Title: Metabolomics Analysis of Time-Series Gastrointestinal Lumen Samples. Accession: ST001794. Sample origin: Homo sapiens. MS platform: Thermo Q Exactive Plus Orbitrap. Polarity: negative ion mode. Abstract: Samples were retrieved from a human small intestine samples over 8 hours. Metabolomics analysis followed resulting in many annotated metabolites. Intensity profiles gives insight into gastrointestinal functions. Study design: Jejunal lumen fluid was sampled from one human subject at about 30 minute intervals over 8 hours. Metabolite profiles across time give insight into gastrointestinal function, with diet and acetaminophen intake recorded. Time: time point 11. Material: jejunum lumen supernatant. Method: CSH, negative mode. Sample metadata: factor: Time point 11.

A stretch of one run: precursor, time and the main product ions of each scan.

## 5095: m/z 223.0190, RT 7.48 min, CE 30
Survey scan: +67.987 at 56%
strong (>30%): 141.015
weak (<5%): 203.073 99.005

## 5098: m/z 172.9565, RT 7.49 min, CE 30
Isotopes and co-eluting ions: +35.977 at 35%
strong (>30%): 154.946
medium (5-30%): 172.956
weak (<5%): 76.969 154.976

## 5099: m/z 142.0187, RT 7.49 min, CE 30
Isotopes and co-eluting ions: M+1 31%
strong (>30%): 74.232

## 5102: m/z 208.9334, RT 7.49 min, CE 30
strong (>30%): 127.000
medium (5-30%): 141.015 78.995

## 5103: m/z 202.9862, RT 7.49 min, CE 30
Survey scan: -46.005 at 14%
strong (>30%): 174.991 160.975
medium (5-30%): 202.986
weak (<5%): 121.028

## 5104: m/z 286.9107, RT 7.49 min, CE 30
strong (>30%): 232.924
weak (<5%): 203.059 214.914 131.885 203.078 143.102 134.973 86.021

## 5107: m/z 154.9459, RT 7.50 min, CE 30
strong (>30%): 154.946
weak (<5%): 72.992 83.013

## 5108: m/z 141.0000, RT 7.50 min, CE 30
strong (>30%): 72.278 72.448 103.532 107.142 136.744 86.124 96.905 79.191

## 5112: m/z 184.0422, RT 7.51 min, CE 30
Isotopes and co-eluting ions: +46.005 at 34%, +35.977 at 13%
strong (>30%): 184.042
medium (5-30%): 166.031 76.968
weak (<5%): 94.979 182.026 168.022

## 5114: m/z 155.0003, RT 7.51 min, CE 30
strong (>30%): 72.992
medium (5-30%): 111.042 114.781

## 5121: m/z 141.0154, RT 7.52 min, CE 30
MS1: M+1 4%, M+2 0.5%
strong (>30%): 90.855 138.058 86.918 83.324

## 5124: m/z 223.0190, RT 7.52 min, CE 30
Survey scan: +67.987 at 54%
strong (>30%): 141.015
weak (<5%): 99.005 116.971 141.052 142.870 151.832

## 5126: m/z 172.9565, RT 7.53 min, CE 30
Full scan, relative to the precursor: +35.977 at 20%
strong (>30%): 154.946
medium (5-30%): 172.956
weak (<5%): 76.968 154.976

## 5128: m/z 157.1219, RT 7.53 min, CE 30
strong (>30%): 157.122 113.925
medium (5-30%): 98.937 75.007 93.053
weak (<5%): 114.933 89.023

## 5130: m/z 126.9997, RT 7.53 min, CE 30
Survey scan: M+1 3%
strong (>30%): 104.956 78.833

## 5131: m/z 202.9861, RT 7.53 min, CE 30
strong (>30%): 174.991 160.975 202.986
weak (<5%): 196.806 167.201

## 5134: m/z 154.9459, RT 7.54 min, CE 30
strong (>30%): 154.946
medium (5-30%): 72.991
weak (<5%): 95.965 73.028 79.919

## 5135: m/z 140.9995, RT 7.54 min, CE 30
strong (>30%): 93.090 107.970 137.828 73.092 115.041 91.927 92.951 106.847 74.991 132.971 117.942 78.069 81.079 72.952 80.937 92.022 87.005

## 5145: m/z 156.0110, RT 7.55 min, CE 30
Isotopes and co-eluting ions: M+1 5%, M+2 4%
strong (>30%): 156.011 92.049
weak (<5%): 79.979 78.972 74.983

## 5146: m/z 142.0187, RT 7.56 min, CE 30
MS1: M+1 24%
strong (>30%): 85.768 87.760 95.209 73.578

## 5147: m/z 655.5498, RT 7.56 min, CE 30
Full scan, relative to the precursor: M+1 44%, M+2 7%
strong (>30%): 523.926 112.008 169.121 82.099 84.946 119.855

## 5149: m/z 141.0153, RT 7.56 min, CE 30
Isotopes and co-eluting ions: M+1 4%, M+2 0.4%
strong (>30%): 111.955 136.875 134.015

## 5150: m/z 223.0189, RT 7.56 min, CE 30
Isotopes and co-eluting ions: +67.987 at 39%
strong (>30%): 141.015
weak (<5%): 99.005 141.051 91.117 191.963 101.090

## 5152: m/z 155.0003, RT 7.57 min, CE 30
strong (>30%): 72.991
medium (5-30%): 110.663 149.647 148.869

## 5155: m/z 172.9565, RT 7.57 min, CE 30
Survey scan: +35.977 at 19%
strong (>30%): 154.946
medium (5-30%): 172.957
weak (<5%): 76.968 154.915

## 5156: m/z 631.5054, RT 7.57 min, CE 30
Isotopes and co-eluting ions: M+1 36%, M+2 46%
strong (>30%): 157.636 514.541 126.989 202.336 100.485 289.507 180.591 124.601 107.570 90.846

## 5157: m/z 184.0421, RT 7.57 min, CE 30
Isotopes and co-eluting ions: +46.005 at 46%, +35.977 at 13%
strong (>30%): 184.042
medium (5-30%): 166.031 76.969
weak (<5%): 94.979 99.127 113.957 182.028 105.859

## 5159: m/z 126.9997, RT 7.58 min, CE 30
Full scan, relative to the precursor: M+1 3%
strong (>30%): 92.042 116.962 86.887 94.953 97.059 97.998 101.132 105.987 90.944 71.988 104.029 118.972 87.984 90.998 116.154

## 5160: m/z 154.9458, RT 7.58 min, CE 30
strong (>30%): 154.946
medium (5-30%): 72.991
weak (<5%): 88.105 101.969

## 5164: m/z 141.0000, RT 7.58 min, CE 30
strong (>30%): 71.480 96.724 101.570

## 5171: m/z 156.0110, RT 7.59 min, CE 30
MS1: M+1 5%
strong (>30%): 156.011 92.049
weak (<5%): 79.979 78.972

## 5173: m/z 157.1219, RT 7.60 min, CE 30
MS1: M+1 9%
strong (>30%): 157.122 113.925
medium (5-30%): 98.938 75.007 93.052
weak (<5%): 96.975 113.096

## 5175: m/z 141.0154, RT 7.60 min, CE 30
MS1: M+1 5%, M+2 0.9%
strong (>30%): 105.225 119.215 98.631 99.272

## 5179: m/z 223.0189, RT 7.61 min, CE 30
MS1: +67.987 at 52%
strong (>30%): 141.015
weak (<5%): 99.005 141.051 86.034

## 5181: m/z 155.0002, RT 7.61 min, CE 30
strong (>30%): 72.992
medium (5-30%): 134.046 101.371 82.222

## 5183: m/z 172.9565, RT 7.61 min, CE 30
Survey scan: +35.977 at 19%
strong (>30%): 154.946
medium (5-30%): 172.956
weak (<5%): 76.968

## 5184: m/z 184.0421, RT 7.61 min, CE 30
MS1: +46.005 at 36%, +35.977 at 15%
strong (>30%): 184.042
medium (5-30%): 166.032 76.968
weak (<5%): 182.026 161.011

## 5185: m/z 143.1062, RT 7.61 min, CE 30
strong (>30%): 143.107 136.082 84.889 75.097

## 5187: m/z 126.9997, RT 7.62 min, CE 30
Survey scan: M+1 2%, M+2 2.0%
strong (>30%): 86.352

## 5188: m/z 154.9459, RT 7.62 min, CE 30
strong (>30%): 154.946
medium (5-30%): 72.991
weak (<5%): 99.052

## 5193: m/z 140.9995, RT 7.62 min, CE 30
strong (>30%): 117.176 88.748 112.288 112.392 123.655

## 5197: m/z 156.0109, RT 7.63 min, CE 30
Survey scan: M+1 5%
strong (>30%): 156.011 92.049
weak (<5%): 79.980 78.972

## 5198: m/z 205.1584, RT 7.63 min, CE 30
strong (>30%): 205.159
weak (<5%): 194.249 134.949 142.016 161.914

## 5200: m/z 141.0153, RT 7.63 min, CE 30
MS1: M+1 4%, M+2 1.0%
strong (>30%): 119.993 136.907 98.878 120.034 130.858 135.111 138.875 87.045 130.075

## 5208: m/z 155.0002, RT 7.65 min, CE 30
strong (>30%): 72.992
medium (5-30%): 79.956 85.688

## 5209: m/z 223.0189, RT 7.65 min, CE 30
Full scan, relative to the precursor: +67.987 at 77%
strong (>30%): 141.015
weak (<5%): 201.220 102.525 132.792 212.445 126.803 75.593

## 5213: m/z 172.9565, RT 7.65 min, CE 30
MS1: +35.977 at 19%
strong (>30%): 154.946
medium (5-30%): 172.956
weak (<5%): 76.968 154.916

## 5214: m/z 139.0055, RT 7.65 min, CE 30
strong (>30%): 96.959
medium (5-30%): 139.006
weak (<5%): 102.647 76.476

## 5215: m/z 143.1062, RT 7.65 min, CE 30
strong (>30%): 143.106 81.867

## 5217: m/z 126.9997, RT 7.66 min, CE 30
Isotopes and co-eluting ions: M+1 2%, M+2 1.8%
strong (>30%): 114.836 71.137 123.070 104.678 83.664 87.133

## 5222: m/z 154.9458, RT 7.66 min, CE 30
strong (>30%): 154.946
medium (5-30%): 72.991
weak (<5%): 83.503

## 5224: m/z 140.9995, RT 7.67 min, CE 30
strong (>30%): 125.954 76.625 70.350

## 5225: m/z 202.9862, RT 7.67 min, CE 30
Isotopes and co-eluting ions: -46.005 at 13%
strong (>30%): 174.991 160.975 202.986
medium (5-30%): 132.980

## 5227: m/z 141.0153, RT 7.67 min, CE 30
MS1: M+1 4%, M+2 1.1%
strong (>30%): 115.983 102.233 121.512 95.542

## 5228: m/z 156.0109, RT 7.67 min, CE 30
strong (>30%): 156.011 92.049
weak (<5%): 78.972 79.979

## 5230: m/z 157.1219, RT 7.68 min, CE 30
strong (>30%): 157.122 113.925
medium (5-30%): 98.937 93.052 75.007
weak (<5%): 89.023 113.095 130.039 95.132

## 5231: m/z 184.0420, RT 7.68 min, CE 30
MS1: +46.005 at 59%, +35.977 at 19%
strong (>30%): 184.042
medium (5-30%): 166.032 76.968
weak (<5%): 166.085 94.979 182.026 97.109 88.961

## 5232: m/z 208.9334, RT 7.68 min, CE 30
strong (>30%): 127.000
medium (5-30%): 197.115 141.015 172.957 166.984 78.917 75.922

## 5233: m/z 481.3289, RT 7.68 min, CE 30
strong (>30%): 391.234 262.925 135.507 141.974

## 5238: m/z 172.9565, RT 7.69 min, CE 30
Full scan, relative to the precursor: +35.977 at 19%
strong (>30%): 154.946
medium (5-30%): 172.957
weak (<5%): 76.968 154.915

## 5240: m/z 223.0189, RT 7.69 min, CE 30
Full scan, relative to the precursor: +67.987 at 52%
strong (>30%): 141.015
weak (<5%): 99.005 141.052 203.060 206.106 116.971

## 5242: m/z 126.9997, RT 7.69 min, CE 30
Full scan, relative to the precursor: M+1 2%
strong (>30%): 109.997

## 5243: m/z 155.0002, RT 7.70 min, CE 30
strong (>30%): 72.992
medium (5-30%): 89.954 128.151 82.968 77.025

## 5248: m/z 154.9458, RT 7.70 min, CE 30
strong (>30%): 154.946
medium (5-30%): 72.991
weak (<5%): 109.338 97.534 108.670 86.132

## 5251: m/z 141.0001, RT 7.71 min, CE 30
strong (>30%): 108.392 136.574 108.334 100.827

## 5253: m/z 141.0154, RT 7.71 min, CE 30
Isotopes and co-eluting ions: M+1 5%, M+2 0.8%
strong (>30%): 112.624 85.319 111.084 107.729 100.588 98.798 77.753 87.741 74.268 83.697 77.747 122.469 90.139 77.775 117.393 78.859 102.316 114.148

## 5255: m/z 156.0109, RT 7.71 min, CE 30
strong (>30%): 156.011 92.049
weak (<5%): 79.979 78.972 99.061 112.085

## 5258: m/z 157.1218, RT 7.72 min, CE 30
strong (>30%): 157.122 113.925
medium (5-30%): 98.937 75.007 93.052
weak (<5%): 89.023 113.095

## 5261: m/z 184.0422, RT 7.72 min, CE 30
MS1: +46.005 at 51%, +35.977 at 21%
strong (>30%): 184.042
medium (5-30%): 166.032
weak (<5%): 76.968 160.075 94.979 71.011 119.047

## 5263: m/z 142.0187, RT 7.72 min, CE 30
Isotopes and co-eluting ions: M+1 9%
strong (>30%): 105.015 87.882 97.092

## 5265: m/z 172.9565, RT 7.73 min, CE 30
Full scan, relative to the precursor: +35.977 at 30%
strong (>30%): 154.946
medium (5-30%): 172.956
weak (<5%): 76.969 154.983

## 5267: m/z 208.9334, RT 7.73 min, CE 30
strong (>30%): 127.000
medium (5-30%): 141.015 191.054 76.968 80.960

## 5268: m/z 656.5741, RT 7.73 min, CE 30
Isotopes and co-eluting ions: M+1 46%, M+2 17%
strong (>30%): 335.834 109.670 91.046

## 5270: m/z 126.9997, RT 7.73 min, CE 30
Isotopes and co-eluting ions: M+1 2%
strong (>30%): 98.755
